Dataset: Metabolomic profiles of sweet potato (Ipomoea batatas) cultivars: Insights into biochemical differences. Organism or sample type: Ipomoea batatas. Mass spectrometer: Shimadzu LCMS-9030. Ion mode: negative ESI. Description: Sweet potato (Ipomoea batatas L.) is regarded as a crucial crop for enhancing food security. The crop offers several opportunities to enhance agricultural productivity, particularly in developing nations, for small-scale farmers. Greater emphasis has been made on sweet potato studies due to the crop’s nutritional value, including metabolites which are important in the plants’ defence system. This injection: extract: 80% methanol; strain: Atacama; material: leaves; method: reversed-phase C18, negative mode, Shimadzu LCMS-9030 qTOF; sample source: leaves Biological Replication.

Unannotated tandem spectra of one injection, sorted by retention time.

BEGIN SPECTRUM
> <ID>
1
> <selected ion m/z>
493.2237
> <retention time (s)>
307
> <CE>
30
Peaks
249.1855, 13.94
293.1748, 100.00
325.2018, 58.25
END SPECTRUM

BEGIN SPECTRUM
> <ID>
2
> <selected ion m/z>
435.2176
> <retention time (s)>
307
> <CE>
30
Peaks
345.1535, 100.00
END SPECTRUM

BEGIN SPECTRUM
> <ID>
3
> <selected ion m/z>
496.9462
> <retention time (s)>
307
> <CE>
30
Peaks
314.0406, 44.68
416.9921, 100.00
END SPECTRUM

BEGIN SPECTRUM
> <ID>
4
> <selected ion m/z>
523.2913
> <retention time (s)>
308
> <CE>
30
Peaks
161.0229, 39.06
179.0354, 21.20
431.2472, 100.00
449.2554, 84.38
523.2986, 35.94
END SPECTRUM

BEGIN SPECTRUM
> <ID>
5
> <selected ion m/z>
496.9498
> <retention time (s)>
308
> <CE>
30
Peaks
314.0401, 66.75
416.9912, 100.00
END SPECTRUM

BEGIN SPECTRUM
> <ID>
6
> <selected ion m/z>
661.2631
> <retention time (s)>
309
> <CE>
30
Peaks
593.2659, 100.00
END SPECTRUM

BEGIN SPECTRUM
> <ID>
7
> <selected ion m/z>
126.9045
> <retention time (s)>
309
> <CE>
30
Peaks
126.9071, 100.00
END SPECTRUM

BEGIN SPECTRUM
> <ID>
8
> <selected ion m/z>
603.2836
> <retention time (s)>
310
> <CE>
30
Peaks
161.0238, 100.00
603.2819, 79.54
END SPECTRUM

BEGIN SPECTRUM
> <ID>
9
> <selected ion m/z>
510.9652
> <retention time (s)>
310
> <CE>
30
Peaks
313.0371, 20.68
415.9846, 20.32
431.0074, 100.00
END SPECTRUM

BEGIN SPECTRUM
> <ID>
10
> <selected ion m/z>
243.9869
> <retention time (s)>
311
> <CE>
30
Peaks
242.0206, 100.00
END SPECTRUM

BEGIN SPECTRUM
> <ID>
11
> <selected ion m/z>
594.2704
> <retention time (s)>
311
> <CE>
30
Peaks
201.6739, 6.88
594.2664, 100.00
END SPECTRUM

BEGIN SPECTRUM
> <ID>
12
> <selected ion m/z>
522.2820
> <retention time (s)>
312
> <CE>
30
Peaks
161.0236, 55.42
430.2320, 100.00
448.2422, 71.19
522.2828, 41.58
END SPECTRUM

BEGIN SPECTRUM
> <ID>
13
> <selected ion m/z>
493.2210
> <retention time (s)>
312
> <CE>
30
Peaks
167.0111, 19.93
249.1855, 28.30
293.1767, 100.00
325.2041, 26.90
END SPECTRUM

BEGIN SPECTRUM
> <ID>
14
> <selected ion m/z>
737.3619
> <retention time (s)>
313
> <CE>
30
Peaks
293.2115, 100.00
351.1351, 5.81
397.1344, 32.81
415.1450, 27.39
END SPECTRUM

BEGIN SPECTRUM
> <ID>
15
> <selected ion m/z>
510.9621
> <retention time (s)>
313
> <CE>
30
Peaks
277.1432, 7.28
313.0367, 10.73
431.0074, 100.00
END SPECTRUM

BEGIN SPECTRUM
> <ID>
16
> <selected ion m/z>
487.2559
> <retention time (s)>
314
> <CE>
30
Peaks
307.2415, 100.00
END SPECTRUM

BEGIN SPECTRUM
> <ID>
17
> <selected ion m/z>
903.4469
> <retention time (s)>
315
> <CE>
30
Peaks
113.7901, 13.37
903.4454, 100.00
END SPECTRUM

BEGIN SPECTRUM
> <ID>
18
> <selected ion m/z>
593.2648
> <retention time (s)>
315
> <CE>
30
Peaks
121.0303, 13.73
165.0556, 12.77
209.0440, 28.91
593.2640, 100.00
END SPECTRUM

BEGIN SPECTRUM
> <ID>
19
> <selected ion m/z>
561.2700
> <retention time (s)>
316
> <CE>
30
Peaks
161.0249, 100.00
END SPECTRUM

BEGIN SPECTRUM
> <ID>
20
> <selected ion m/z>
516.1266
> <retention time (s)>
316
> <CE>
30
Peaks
173.0452, 39.31
179.0371, 47.51
180.0360, 37.79
191.0549, 100.00
END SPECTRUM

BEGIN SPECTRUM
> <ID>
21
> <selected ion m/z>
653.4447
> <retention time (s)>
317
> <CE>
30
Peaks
653.4444, 100.00
END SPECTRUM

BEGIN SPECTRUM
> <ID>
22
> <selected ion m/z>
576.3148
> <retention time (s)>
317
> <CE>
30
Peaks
293.2090, 69.68
294.2160, 100.00
END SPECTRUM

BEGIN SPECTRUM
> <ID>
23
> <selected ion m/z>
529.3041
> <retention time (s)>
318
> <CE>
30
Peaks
216.6064, 100.00
END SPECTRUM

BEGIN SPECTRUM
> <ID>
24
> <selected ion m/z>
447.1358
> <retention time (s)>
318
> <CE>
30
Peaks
327.8171, 6.05
447.1358, 100.00
END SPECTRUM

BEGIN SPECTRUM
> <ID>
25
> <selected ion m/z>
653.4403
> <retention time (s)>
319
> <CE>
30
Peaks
179.6189, 32.32
574.5016, 32.32
653.4446, 100.00
END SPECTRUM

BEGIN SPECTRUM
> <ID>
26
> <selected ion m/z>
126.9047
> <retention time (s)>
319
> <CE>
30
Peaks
126.9048, 100.00
END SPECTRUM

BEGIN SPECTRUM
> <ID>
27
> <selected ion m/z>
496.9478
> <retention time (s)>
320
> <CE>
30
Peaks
416.9890, 100.00
END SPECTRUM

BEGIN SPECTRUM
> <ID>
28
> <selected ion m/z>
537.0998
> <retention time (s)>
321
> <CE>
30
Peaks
375.0703, 100.00
END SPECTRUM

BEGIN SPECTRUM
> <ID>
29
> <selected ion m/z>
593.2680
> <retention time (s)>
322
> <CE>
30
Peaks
561.8704, 9.26
593.2667, 100.00
END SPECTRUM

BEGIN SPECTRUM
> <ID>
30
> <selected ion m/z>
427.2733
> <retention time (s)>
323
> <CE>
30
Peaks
169.0775, 100.00
END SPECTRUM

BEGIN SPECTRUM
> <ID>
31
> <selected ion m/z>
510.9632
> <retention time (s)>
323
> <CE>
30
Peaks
313.0337, 11.99
431.0061, 100.00
END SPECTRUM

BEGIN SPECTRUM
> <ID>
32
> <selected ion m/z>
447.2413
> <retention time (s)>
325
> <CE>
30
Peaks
161.0237, 100.00
END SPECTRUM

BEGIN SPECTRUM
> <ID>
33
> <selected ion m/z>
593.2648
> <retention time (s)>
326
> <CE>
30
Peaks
211.8109, 5.16
593.2646, 100.00
END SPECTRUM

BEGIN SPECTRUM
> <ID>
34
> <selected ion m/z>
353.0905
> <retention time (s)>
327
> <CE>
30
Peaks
135.0434, 22.09
191.0573, 100.00
END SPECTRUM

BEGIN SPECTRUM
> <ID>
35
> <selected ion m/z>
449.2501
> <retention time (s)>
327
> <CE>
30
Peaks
161.0239, 100.00
162.0274, 17.49
163.0293, 21.31
END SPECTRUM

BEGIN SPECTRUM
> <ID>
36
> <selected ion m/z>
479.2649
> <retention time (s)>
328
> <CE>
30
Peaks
133.0278, 29.27
161.0241, 100.00
179.0363, 11.27
285.2068, 16.91
429.2291, 13.12
447.2394, 41.31
END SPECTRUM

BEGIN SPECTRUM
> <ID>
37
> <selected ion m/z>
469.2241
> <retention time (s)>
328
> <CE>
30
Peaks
130.0178, 33.67
135.0451, 57.28
161.0240, 87.94
469.2197, 100.00
END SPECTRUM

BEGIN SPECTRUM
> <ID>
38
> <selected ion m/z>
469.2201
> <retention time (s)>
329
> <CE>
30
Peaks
161.0244, 100.00
469.2237, 70.07
END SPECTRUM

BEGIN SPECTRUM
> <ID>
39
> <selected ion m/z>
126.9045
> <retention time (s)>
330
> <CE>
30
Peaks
126.9043, 100.00
END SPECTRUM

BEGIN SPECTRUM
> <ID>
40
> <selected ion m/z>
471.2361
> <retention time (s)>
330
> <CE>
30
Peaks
161.0223, 56.40
471.2404, 100.00
END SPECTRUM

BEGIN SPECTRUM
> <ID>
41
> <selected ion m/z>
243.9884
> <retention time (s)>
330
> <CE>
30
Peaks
198.0295, 100.00
END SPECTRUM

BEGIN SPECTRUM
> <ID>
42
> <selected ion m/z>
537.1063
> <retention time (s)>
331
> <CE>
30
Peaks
145.0301, 37.60
179.0368, 14.49
375.0697, 100.00
431.2467, 30.49
END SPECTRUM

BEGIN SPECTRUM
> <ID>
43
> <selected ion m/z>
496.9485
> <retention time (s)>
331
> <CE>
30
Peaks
153.0200, 17.54
314.0443, 57.86
416.9905, 100.00
END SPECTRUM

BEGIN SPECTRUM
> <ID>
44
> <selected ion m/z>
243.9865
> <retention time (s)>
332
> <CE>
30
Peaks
241.0191, 57.76
242.0259, 100.00
END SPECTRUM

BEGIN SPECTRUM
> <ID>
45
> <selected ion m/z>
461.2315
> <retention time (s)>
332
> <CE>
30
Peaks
293.2141, 100.00
END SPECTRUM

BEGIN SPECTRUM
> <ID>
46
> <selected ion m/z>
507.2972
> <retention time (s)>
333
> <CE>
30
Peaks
145.0290, 100.00
344.9614, 23.30
442.0963, 24.44
507.3000, 73.68
END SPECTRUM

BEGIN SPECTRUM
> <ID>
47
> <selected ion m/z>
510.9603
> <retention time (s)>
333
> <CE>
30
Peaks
313.0367, 12.99
415.9859, 22.77
431.0069, 100.00
END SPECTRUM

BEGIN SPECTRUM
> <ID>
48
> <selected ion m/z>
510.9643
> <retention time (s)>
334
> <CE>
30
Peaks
313.9085, 8.14
431.0062, 100.00
END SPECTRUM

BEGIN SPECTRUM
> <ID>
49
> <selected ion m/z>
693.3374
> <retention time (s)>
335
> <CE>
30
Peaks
249.1857, 89.16
397.1349, 100.00
END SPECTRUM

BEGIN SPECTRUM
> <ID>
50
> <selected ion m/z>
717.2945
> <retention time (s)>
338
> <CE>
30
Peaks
555.2578, 100.00
END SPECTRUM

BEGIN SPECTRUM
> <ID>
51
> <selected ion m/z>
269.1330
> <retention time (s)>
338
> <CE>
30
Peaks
176.1239, 100.00
END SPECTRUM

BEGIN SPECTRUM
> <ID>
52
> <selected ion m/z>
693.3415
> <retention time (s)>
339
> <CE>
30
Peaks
339.0478, 52.15
397.1375, 100.00
415.1432, 83.30
END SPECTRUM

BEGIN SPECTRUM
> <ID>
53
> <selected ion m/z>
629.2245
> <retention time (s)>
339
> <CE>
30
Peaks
267.1138, 21.42
313.1199, 49.19
468.1815, 73.29
629.2267, 100.00
END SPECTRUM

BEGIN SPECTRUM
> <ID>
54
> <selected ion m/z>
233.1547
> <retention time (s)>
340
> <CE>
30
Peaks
233.1552, 100.00
END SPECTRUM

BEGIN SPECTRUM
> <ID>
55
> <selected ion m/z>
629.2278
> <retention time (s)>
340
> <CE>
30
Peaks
150.0564, 18.68
167.2732, 29.74
468.1794, 84.62
629.2263, 100.00
END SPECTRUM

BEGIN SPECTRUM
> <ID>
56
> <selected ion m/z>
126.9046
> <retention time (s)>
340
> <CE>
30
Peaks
126.9049, 100.00
END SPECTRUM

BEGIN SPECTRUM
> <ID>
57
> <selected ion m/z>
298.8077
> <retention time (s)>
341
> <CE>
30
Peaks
126.9044, 100.00
END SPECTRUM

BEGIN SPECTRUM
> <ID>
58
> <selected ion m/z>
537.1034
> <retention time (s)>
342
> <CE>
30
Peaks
375.0695, 100.00
END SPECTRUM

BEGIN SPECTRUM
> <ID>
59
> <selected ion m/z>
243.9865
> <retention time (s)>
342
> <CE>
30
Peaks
142.0422, 50.78
242.0233, 100.00
END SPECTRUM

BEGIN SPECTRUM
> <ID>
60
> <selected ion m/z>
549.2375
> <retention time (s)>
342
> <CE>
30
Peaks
225.0112, 35.30
549.2397, 100.00
END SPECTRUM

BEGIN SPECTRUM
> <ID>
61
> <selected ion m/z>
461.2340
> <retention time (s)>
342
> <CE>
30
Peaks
196.4905, 10.92
293.2126, 100.00
END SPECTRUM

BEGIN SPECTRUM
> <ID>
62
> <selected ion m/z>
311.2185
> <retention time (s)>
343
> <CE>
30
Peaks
149.0980, 100.00
END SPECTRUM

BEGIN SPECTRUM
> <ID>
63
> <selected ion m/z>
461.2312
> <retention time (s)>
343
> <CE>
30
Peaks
293.2113, 100.00
END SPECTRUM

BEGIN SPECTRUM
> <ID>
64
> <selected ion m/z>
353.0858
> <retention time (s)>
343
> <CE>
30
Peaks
183.0126, 92.82
191.0559, 100.00
END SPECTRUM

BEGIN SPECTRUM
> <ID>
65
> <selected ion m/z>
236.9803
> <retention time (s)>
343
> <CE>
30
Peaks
199.0412, 100.00
END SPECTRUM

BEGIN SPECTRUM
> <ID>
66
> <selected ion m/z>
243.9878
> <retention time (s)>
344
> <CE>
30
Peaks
226.0285, 31.20
242.0195, 100.00
END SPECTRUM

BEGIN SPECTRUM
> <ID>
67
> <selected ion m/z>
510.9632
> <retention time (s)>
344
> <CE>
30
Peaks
431.0061, 100.00
END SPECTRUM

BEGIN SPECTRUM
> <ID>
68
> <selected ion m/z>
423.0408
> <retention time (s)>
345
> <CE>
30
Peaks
313.0363, 67.48
328.0640, 100.00
END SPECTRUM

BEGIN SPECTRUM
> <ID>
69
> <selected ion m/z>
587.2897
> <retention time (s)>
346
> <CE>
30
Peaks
173.0451, 100.00
END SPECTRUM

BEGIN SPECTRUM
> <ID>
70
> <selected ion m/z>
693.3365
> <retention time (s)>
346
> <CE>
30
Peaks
397.1360, 100.00
END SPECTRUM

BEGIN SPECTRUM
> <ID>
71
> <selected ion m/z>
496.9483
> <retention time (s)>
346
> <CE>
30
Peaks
335.0197, 42.94
416.9947, 100.00
END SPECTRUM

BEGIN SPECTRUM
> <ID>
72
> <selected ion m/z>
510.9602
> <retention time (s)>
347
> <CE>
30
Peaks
313.0319, 41.26
415.9825, 19.74
431.0056, 100.00
END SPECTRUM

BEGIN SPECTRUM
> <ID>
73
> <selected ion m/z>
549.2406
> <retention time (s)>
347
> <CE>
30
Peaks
549.2421, 100.00
END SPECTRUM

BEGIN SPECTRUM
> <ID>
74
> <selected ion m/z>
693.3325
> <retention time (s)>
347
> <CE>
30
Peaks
334.0789, 18.21
339.0471, 27.78
397.1351, 100.00
658.7385, 38.57
END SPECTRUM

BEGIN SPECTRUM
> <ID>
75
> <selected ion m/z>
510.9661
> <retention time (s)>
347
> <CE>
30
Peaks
313.0325, 20.59
415.9836, 19.82
431.0056, 100.00
END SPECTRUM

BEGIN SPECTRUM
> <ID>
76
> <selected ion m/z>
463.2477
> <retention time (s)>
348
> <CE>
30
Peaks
163.0392, 60.55
295.2277, 86.52
300.0292, 100.00
391.0779, 21.39
END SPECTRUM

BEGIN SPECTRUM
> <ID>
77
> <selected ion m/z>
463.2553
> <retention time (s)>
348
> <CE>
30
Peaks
145.0295, 50.88
257.2702, 14.38
271.0252, 30.08
295.2291, 100.00
END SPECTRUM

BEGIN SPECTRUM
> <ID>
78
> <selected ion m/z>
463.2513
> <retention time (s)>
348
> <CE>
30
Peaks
145.0287, 49.34
295.2265, 100.00
310.9742, 16.53
END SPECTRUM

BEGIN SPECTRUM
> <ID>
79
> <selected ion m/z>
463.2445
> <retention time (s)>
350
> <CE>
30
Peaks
145.0281, 27.56
295.2291, 100.00
300.0265, 46.26
END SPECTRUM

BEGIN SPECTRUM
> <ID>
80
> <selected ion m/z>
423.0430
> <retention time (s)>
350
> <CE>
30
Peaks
313.0389, 54.69
328.0584, 100.00
343.0792, 57.96
END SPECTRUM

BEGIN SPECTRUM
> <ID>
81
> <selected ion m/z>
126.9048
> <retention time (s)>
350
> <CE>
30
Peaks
126.9043, 100.00
END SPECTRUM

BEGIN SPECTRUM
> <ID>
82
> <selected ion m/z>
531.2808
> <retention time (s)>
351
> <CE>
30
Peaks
249.1838, 100.00
508.5882, 33.62
END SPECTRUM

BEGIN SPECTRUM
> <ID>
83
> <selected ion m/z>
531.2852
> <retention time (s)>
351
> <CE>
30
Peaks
249.1852, 100.00
END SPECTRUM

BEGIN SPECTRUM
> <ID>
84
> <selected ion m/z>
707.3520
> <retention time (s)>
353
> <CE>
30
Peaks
263.2012, 31.62
397.1364, 100.00
415.1458, 18.55
END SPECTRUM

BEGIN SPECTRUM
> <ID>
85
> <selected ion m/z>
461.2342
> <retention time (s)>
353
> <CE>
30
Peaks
275.2044, 32.25
293.2133, 100.00
END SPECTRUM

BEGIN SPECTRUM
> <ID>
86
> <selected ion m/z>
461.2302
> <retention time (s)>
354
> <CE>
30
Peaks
134.0364, 63.33
293.2118, 100.00
END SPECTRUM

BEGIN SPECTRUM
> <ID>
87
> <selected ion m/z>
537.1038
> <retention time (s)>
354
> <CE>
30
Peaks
375.0706, 100.00
END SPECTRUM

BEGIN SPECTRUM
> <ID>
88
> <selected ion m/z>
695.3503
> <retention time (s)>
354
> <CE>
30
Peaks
397.1345, 100.00
415.1519, 30.15
END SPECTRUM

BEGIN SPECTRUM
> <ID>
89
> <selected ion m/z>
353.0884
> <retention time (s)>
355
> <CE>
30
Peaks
191.0559, 100.00
END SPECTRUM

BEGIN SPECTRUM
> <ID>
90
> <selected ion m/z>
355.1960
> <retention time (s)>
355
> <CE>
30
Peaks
199.0052, 80.62
355.1964, 100.00
END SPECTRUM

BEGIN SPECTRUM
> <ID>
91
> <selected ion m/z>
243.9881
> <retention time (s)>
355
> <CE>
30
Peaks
148.7962, 100.00
242.0216, 82.37
END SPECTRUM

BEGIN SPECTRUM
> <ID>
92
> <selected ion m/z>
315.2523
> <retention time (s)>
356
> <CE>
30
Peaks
232.2468, 27.17
313.2399, 100.00
END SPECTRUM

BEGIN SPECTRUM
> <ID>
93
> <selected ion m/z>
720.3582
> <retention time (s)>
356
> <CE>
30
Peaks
159.0706, 28.64
161.0451, 57.71
397.1375, 100.00
398.1429, 64.11
416.1529, 72.71
END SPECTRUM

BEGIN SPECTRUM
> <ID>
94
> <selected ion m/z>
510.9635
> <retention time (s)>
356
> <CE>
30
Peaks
313.0346, 21.06
431.0060, 100.00
END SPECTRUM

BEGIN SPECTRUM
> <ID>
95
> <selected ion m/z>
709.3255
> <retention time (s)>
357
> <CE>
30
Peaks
279.2340, 100.00
END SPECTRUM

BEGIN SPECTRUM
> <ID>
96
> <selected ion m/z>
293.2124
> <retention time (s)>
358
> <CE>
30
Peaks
220.1457, 100.00
END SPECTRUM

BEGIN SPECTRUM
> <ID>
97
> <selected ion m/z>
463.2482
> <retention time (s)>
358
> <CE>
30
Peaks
295.2285, 100.00
300.0277, 30.22
END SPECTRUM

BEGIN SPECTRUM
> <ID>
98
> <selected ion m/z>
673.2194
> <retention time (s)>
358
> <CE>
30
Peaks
641.1890, 22.07
673.2165, 100.00
END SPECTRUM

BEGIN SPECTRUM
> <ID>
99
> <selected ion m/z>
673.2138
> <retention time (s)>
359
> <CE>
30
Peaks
615.9406, 11.68
673.2197, 100.00
END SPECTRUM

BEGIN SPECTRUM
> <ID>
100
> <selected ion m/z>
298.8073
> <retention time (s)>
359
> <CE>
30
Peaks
126.9049, 100.00
END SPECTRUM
